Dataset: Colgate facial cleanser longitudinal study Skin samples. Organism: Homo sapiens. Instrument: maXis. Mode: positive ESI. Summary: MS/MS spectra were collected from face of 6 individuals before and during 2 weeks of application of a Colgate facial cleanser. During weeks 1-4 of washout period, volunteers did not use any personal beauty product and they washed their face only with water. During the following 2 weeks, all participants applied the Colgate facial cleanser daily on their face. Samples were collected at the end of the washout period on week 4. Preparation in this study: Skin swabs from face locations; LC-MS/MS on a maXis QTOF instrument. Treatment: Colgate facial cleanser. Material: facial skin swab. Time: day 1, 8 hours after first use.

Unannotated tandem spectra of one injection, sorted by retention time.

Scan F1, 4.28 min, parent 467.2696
99.042=10  143.076=6  143.107=24  161.097=6  169.118=5  175.111=6  177.084=6  183.106=6  193.119=9  197.128=6  205.087=6  210.077=6  211.133=16  213.157=6  239.121=9  243.143=7  251.122=12  251.154=8  257.083=5  265.145=8  267.156=6  277.132=6  307.149=7  321.241=7  327.178=6  350.203=6  370.235=6  413.260=10  419.248=6  435.273=9  447.249=9  449.266=12  450.253=5  465.252=34  465.280=27  467.268=100

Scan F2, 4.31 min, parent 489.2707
149.094=17  161.067=17  161.138=17  165.088=19  172.097=16  183.137=16  185.119=16  207.124=18  211.146=15  222.157=17  227.125=44  227.180=15  231.131=15  239.128=28  243.035=16  245.138=100  247.140=19  251.123=20  261.043=21  271.137=34  271.175=19  289.073=22  293.177=15  296.200=17  301.164=56  302.161=28  305.148=26  317.173=18  321.115=15  335.177=27  411.273=17  437.238=18  471.254=60  473.257=19  487.196=16  487.239=41

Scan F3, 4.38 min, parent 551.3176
89.057=18  95.048=15  103.075=14  109.066=17  121.104=14  126.098=15  145.033=21  161.055=15  174.096=15  185.118=16  209.117=16  229.921=31  245.134=37  263.234=14  296.098=15  305.134=14  307.159=28  333.198=20  335.190=19  338.187=13  341.201=14  349.199=22  377.182=14  394.241=13  402.172=16  405.242=14  411.230=18  419.245=14  421.261=14  433.204=16  437.227=16  517.185=14  536.275=16  549.300=100  549.350=36  551.320=87

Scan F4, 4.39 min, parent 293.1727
111.083=15  123.041=6  123.083=18  149.093=7  149.130=12  160.124=7  161.094=7  165.089=9  171.132=12  175.116=12  181.099=8  183.102=8  191.140=6  194.124=6  195.013=10  197.130=7  205.115=5  213.159=6  217.121=6  221.155=7  234.162=7  235.162=5  236.135=8  239.103=9  257.194=10  259.214=10  265.210=13  269.072=7  272.762=5  273.194=7  275.202=11  275.230=8  276.163=8  277.207=8  291.196=11  293.171=100

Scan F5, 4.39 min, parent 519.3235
95.083=8  110.067=7  121.065=10  125.093=7  153.090=18  167.139=8  177.128=9  189.116=10  191.080=8  191.147=7  195.103=7  217.147=10  221.169=7  233.161=8  239.096=7  247.131=7  250.111=8  265.078=7  275.171=9  289.150=7  291.161=7  305.180=9  309.121=7  317.140=7  363.213=12  385.072=8  398.210=7  462.293=11  468.242=8  472.272=9  473.151=8  481.299=9  501.316=7  517.274=25  517.310=25  519.327=100

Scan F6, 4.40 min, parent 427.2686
99.042=57  111.082=71  125.094=59  126.100=43  135.083=64  137.022=47  143.072=66  163.110=55  168.071=48  179.134=47  185.128=39  191.108=53  202.102=58  205.046=100  207.139=50  210.150=42  219.151=57  229.126=42  233.153=56  234.161=42  237.110=41  239.173=62  244.133=41  247.107=41  251.123=42  267.159=59  293.205=39  311.183=42  333.252=42  335.215=41  344.186=42  347.087=50  372.218=66  398.176=67  425.215=98  425.282=39

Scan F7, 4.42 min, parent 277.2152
91.052=14  95.086=15  99.043=18  107.090=12  117.075=18  123.079=17  149.135=21  159.121=9  168.137=12  189.126=16  191.088=13  193.119=8  197.131=15  204.095=11  205.185=11  214.006=18  218.111=4  221.147=11  221.194=13  222.167=10  231.136=11  231.187=10  241.189=8  243.089=9  254.117=16  259.171=100  259.202=15  261.182=27  277.218=82

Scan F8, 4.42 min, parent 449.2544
121.041=31  123.042=26  127.116=24  136.049=25  143.105=20  151.110=18  163.119=30  167.097=29  184.106=20  187.110=34  193.127=23  197.084=22  208.099=29  209.156=26  229.044=38  237.189=18  249.105=19  255.141=19  257.084=22  291.147=18  295.224=19  307.158=44  309.212=27  320.156=21  335.171=20  340.224=19  351.191=18  351.222=23  375.215=28  395.286=22  405.211=18  413.268=24  414.248=25  431.279=18  433.265=23  447.238=100

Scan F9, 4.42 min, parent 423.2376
95.088=16  97.067=21  137.100=20  149.064=19  163.107=33  167.082=29  185.096=20  193.115=22  209.073=18  209.150=17  212.128=18  231.112=18  235.127=47  245.043=20  247.104=30  249.146=35  253.102=19  263.110=22  265.164=27  267.073=32  293.131=19  303.084=17  307.223=23  321.114=18  325.155=20  355.196=15  357.026=20  361.222=26  365.194=25  385.204=15  387.237=22  389.270=20  421.182=18  421.219=77  421.284=30  423.238=100

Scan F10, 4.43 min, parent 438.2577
99.046=32  137.059=30  139.011=37  139.073=27  166.094=31  169.090=30  173.132=36  193.125=61  201.126=27  227.123=29  229.068=31  239.159=27  245.060=33  245.188=41  246.131=36  249.154=48  261.151=29  267.130=43  279.120=30  291.231=27  309.163=57  317.971=29  319.241=32  320.149=27  323.147=49  325.218=27  329.194=27  334.206=30  335.232=31  377.197=31  377.230=27  401.256=62  419.272=60  421.255=52  436.270=100  438.257=55

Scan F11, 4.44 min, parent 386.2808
97.063=44  99.006=68  99.042=99  121.065=68  153.055=71  163.115=72  164.112=50  165.130=82  166.056=58  167.107=45  173.099=61  175.074=56  179.065=38  181.044=44  189.065=53  195.128=55  205.151=49  207.172=58  209.121=80  215.071=63  216.157=39  227.030=62  227.117=54  232.104=97  243.177=54  251.159=41  253.075=59  266.175=100  279.070=96  290.212=69  323.226=43  346.195=44  367.203=59  368.258=41  369.225=40  384.202=67

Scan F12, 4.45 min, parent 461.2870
123.042=25  141.082=24  153.086=28  165.020=24  165.126=24  181.046=25  189.090=28  194.087=23  195.100=25  201.108=35  207.140=24  211.060=28  217.164=22  229.164=26  231.084=23  243.127=30  246.138=28  261.112=58  269.017=24  296.184=30  317.207=24  341.213=23  343.141=23  345.167=24  347.190=23  357.215=23  372.236=38  381.232=32  413.195=27  423.271=25  426.265=23  428.283=34  443.271=27  446.246=36  459.252=53  461.284=100

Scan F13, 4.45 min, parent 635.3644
87.048=19  105.068=28  122.041=19  133.083=32  163.120=20  172.107=19  183.077=19  183.105=32  185.135=40  191.151=19  199.127=21  205.108=20  263.131=20  265.153=20  295.151=20  295.171=27  299.090=20  308.212=20  323.222=22  350.207=24  351.203=29  353.234=22  361.189=22  367.218=26  377.222=31  388.221=30  393.213=21  403.252=24  407.213=24  459.268=20  522.320=22  573.368=20  599.351=25  601.371=22  633.364=89  635.371=100

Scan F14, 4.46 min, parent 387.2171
95.087=3  121.035=3  133.101=3  143.108=4  155.107=5  158.119=3  165.054=5  172.058=4  179.062=4  182.099=4  199.092=4  221.113=3  225.157=3  230.099=4  247.053=4  247.138=3  251.164=2  261.214=3  291.188=3  293.058=4  297.093=3  301.220=3  303.191=3  309.228=3  323.182=3  323.216=10  329.268=3  349.184=3  351.109=3  351.199=2  367.242=4  369.233=3  370.241=3  385.218=4  385.251=4  387.218=100

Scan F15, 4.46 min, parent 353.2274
99.045=6  105.067=7  107.087=7  159.118=6  161.057=5  161.099=5  165.052=6  181.035=7  183.140=8  187.113=8  193.127=8  193.195=5  201.130=6  239.124=7  243.213=5  252.088=6  255.173=8  269.167=6  273.151=7  281.194=7  315.037=4  317.216=4  317.248=4  333.201=6  333.245=3  334.240=5  335.226=3  335.259=3  336.238=7  337.230=5  351.212=54  353.229=100

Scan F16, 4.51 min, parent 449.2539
95.048=7  95.082=9  155.106=8  165.095=7  170.076=8  171.119=14  186.078=10  187.108=7  189.113=9  191.110=7  193.120=8  211.151=10  230.123=7  231.086=8  235.168=8  237.113=8  240.136=7  241.150=10  245.138=8  247.131=7  249.147=10  259.149=12  271.160=9  277.117=7  293.167=7  333.208=8  351.207=10  375.242=10  380.219=7  398.190=7  430.252=9  431.251=8  432.262=7  433.268=14  447.241=27  449.257=100

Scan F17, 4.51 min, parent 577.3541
137.059=20  167.102=19  175.126=23  181.050=39  181.123=23  187.148=21  189.100=20  209.151=23  219.143=31  231.122=19  265.139=20  267.155=27  271.163=46  274.124=26  289.181=76  290.180=31  311.169=18  312.153=24  314.120=27  317.177=27  331.202=19  332.148=23  337.104=44  353.153=19  354.220=19  369.130=19  398.253=21  402.267=20  433.225=22  463.264=27  464.265=27  476.268=20  489.327=18  500.263=18  575.268=55  575.321=100

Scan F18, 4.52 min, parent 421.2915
106.068=7  135.084=6  141.095=10  143.108=12  153.088=9  163.119=8  166.097=7  175.107=17  179.078=11  184.074=16  187.104=8  193.115=9  199.148=6  209.127=7  211.088=6  222.124=12  231.040=8  231.107=11  235.086=9  247.172=8  263.198=7  271.091=6  275.201=7  282.110=7  314.129=7  338.131=6  347.272=8  362.237=6  385.223=7  386.276=8  401.184=8  403.282=26  406.175=7  419.237=42  419.274=47  421.289=100

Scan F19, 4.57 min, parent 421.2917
85.063=3  113.058=4  129.095=4  145.098=4  159.075=4  163.109=7  167.069=4  173.094=3  173.138=4  186.081=5  189.115=3  199.118=5  207.102=4  209.114=3  218.041=3  233.119=4  249.166=4  255.056=5  259.214=4  265.145=6  269.100=4  287.195=3  290.142=4  322.129=5  329.163=5  341.210=5  355.261=3  356.147=4  360.195=3  375.208=5  380.139=3  385.260=3  403.212=3  419.239=16  419.272=16  421.293=100

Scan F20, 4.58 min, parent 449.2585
85.067=8  101.061=7  123.040=12  125.095=9  137.056=7  139.045=6  147.084=8  149.098=8  167.023=7  171.107=7  173.115=9  181.080=7  186.012=7  189.115=7  193.118=14  195.092=7  209.119=16  223.094=7  225.109=8  233.110=7  236.117=7  255.126=9  259.177=7  261.065=7  262.104=9  275.166=7  303.159=7  337.226=9  352.193=7  391.253=7  429.393=7  432.237=7  433.244=12  447.245=11  447.280=28  449.255=100

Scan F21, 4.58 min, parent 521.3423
97.029=6  111.080=5  123.116=5  155.107=5  163.151=6  165.097=6  177.127=7  184.076=5  187.152=6  191.115=6  191.142=7  199.138=7  227.074=5  263.128=6  289.167=5  291.203=6  293.161=6  301.085=5  306.698=5  317.098=5  321.153=5  333.203=5  345.176=6  361.195=7  369.707=5  371.126=5  398.268=5  403.338=6  405.187=5  453.177=5  482.323=5  504.340=13  507.362=5  518.307=19  519.321=42  521.346=100

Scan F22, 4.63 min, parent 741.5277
240.231=100  241.235=8  343.294=54  344.299=13  365.273=12  366.282=6

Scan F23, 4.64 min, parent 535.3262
95.046=15  125.102=27  143.108=25  184.069=11  185.077=18  209.120=18  228.161=10  233.127=19  240.234=100  241.238=29  242.229=16  247.130=18  249.142=10  261.115=14  263.156=20  288.200=20  295.217=14  296.194=27  312.208=9  319.172=17  337.250=11  342.157=19  343.289=10  345.164=17  356.263=34  359.254=18  366.269=16  369.221=15  375.214=12  381.238=27  383.196=12  399.246=26  484.302=20  497.310=12  533.312=19  533.359=15

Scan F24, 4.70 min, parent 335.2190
85.105=5  137.096=5  163.112=3  183.110=7  184.072=5  185.081=3  187.987=3  189.131=4  195.174=2  221.152=5  227.165=2  247.205=5  261.039=3  271.206=3  273.180=4  275.152=2  277.216=4  278.189=3  279.238=3  280.067=4  282.123=3  290.209=8  292.171=3  299.116=2  317.209=1  319.246=3  333.197=5  335.216=100

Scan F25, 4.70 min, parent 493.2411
121.040=7  135.082=9  151.075=7  155.109=16  160.075=7  174.134=8  175.103=7  177.166=7  181.124=10  192.075=9  200.156=9  201.077=9  213.107=7  215.151=7  240.193=7  244.180=8  249.108=16  253.141=8  261.185=11  263.029=9  267.177=7  273.147=8  306.222=7  313.223=9  317.206=7  321.206=10  335.216=14  384.288=7  418.267=7  441.305=11  457.318=7  475.304=8  477.312=10  490.271=9  491.306=20  493.242=100

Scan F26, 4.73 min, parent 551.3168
93.069=12  123.080=39  127.075=12  153.053=12  155.143=12  182.077=12  183.106=13  197.133=16  207.105=13  209.109=12  211.146=15  211.165=13  229.140=17  251.130=18  255.251=14  261.191=14  262.111=26  263.124=12  265.140=20  284.107=17  313.180=64  335.180=48  337.104=13  349.197=21  365.155=19  391.206=17  409.220=17  451.253=17  494.370=12  530.277=23  533.278=14  533.351=17  548.320=14  549.303=70  549.365=45  551.312=100

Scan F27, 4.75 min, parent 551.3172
123.083=12  133.064=15  151.116=11  207.116=13  209.115=14  210.112=11  220.120=13  241.067=12  251.203=10  261.108=36  261.146=13  263.132=15  273.188=11  292.172=11  292.203=11  293.167=13  296.152=13  313.181=100  314.180=23  323.173=16  331.204=11  333.162=13  336.188=15  349.202=12  351.237=11  391.944=17  393.242=14  434.223=12  447.242=11  515.294=11  533.300=20  534.309=13  549.268=21  549.304=67  549.375=36  551.319=96

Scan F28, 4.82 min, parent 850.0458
104.068=5  134.107=4  176.103=4  177.121=5  235.143=5  236.960=8  247.903=4  267.121=4  290.267=5  299.929=6  306.268=4  319.909=5  320.912=4  349.196=4  350.251=4  359.953=8  451.261=4  497.273=4  552.028=4  583.986=4  655.999=4  675.989=14  676.995=5  693.990=6  807.999=100  809.006=32  809.999=7  848.517=4  850.055=51

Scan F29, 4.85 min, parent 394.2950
97.068=11  113.092=8  117.049=9  125.060=12  125.096=25  133.097=9  143.001=11  165.093=12  165.122=10  166.128=13  169.090=9  170.103=9  171.115=15  184.071=8  207.138=15  209.129=9  219.104=8  223.139=10  235.169=10  241.163=10  261.184=18  277.185=8  283.151=11  295.188=9  295.225=25  311.212=8  328.165=11  337.137=11  351.166=10  356.246=10  357.242=10  374.244=8  376.270=13  377.264=24  392.249=18  394.294=100

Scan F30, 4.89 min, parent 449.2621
97.099=15  119.085=13  125.094=14  135.078=13  169.081=13  169.096=17  181.085=15  185.116=15  191.111=14  196.062=14  200.098=16  203.124=21  225.112=13  227.126=53  228.127=14  231.100=29  241.190=13  245.141=45  253.179=16  258.108=13  259.151=32  277.097=13  305.173=13  320.194=15  325.185=13  365.185=14  371.300=18  375.160=13  414.298=14  429.240=36  430.268=23  431.275=24  432.253=20  447.231=72  447.268=18  449.256=100

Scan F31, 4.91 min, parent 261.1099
101.068=100  133.099=57  165.094=80  173.130=88  176.101=56  185.133=65  191.104=75  196.172=74  201.173=84  207.168=52  227.157=54  237.144=75

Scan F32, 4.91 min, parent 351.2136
98.982=4  99.039=5  107.083=7  109.033=6  115.074=5  121.055=7  135.082=19  165.123=9  166.104=5  171.138=5  180.060=5  185.127=5  194.163=6  209.114=5  212.014=4  233.079=6  237.122=5  237.149=4  239.059=6  251.166=6  260.197=5  261.218=5  263.078=7  269.180=6  283.122=4  291.237=6  293.203=5  295.214=8  305.241=5  311.176=5  325.158=5  333.213=6  334.247=4  349.145=5  349.193=7  351.212=100

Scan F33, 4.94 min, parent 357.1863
254.248=100  255.252=35  271.158=6  277.203=5  297.248=4  319.222=7  341.250=9  342.241=7  357.192=8

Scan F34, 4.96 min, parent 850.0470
109.063=5  159.111=6  228.911=6  245.145=7  245.940=5  246.919=6  247.141=5  253.100=5  297.944=5  316.278=9  318.930=7  359.947=9  404.264=5  411.272=7  412.928=4  431.941=8  439.123=5  460.981=7  475.956=5  483.327=5  489.334=4  503.954=4  519.323=4  523.944=8  536.298=8  563.975=6  565.961=5  583.972=7  675.984=19  676.959=11  807.997=100  809.005=27  810.008=9  818.545=5  848.452=6  850.045=32

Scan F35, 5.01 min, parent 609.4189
287.203=25  305.210=27  306.214=5  607.364=100

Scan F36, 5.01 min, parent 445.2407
119.084=13  129.055=18  159.079=15  176.118=16  181.078=20  186.102=14  188.069=14  191.100=22  212.066=16  214.177=23  215.184=14  222.091=14  227.139=15  229.139=14  235.167=14  245.154=15  249.145=16  254.196=16  256.137=13  303.185=15  308.190=24  311.223=16  315.163=12  323.167=17  380.242=19  387.237=13  391.240=16  398.220=14  402.200=22  404.274=14  409.296=17  425.165=13  425.242=12  443.258=13  443.390=16  445.235=100

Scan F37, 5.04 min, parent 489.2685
95.049=52  97.064=26  125.098=37  139.107=30  143.106=35  153.096=36  161.137=65  169.106=26  184.071=26  189.087=30  189.122=33  191.146=39  230.113=28  233.115=45  237.148=43  249.109=45  277.215=33  281.190=30  284.158=27  292.136=32  301.091=30  303.159=52  307.198=31  307.230=47  307.268=31  318.193=37  322.140=37  427.318=27  435.285=30  455.296=26  471.234=28  471.272=29  473.291=37  484.165=29  487.260=79  487.311=100

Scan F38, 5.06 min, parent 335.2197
95.083=13  99.044=20  105.075=19  168.111=11  177.127=16  191.144=12  195.137=12  207.142=19  221.054=9  221.124=10  225.112=18  225.181=4  231.152=9  231.183=15  234.115=12  244.224=15  246.190=17  251.018=5  255.089=10  259.144=21  262.249=9  273.182=16  275.020=13  281.279=22  288.241=10  299.231=9  307.189=12  315.259=23  316.200=9  316.281=14  317.198=12  333.170=5  333.202=52  335.216=100

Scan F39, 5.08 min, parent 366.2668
83.050=65  132.099=54  135.120=76  141.093=46  156.073=49  161.094=62  163.147=39  171.135=71  177.096=51  193.086=69  193.160=100  197.048=44  200.113=44  204.115=29  210.113=66  212.213=84  222.108=38  223.170=44  236.196=64  241.157=22  259.197=35  275.197=68  277.063=27  286.206=55  292.191=42  292.231=71  307.197=87  311.138=72  319.225=53  321.263=58  332.190=74  348.253=70  364.220=39

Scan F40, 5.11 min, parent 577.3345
109.063=11  123.076=15  143.104=17  166.127=16  167.063=14  177.095=12  178.960=11  193.122=28  199.070=13  207.105=12  217.160=12  236.130=13  241.140=13  245.139=14  255.199=11  262.185=12  273.143=13  275.120=11  275.198=16  291.196=18  309.128=11  317.215=14  322.197=13  337.107=17  339.194=39  340.204=11  363.212=23  389.233=12  413.211=11  460.246=11  469.292=12  515.235=11  522.319=14  557.342=23  575.313=79  577.330=100
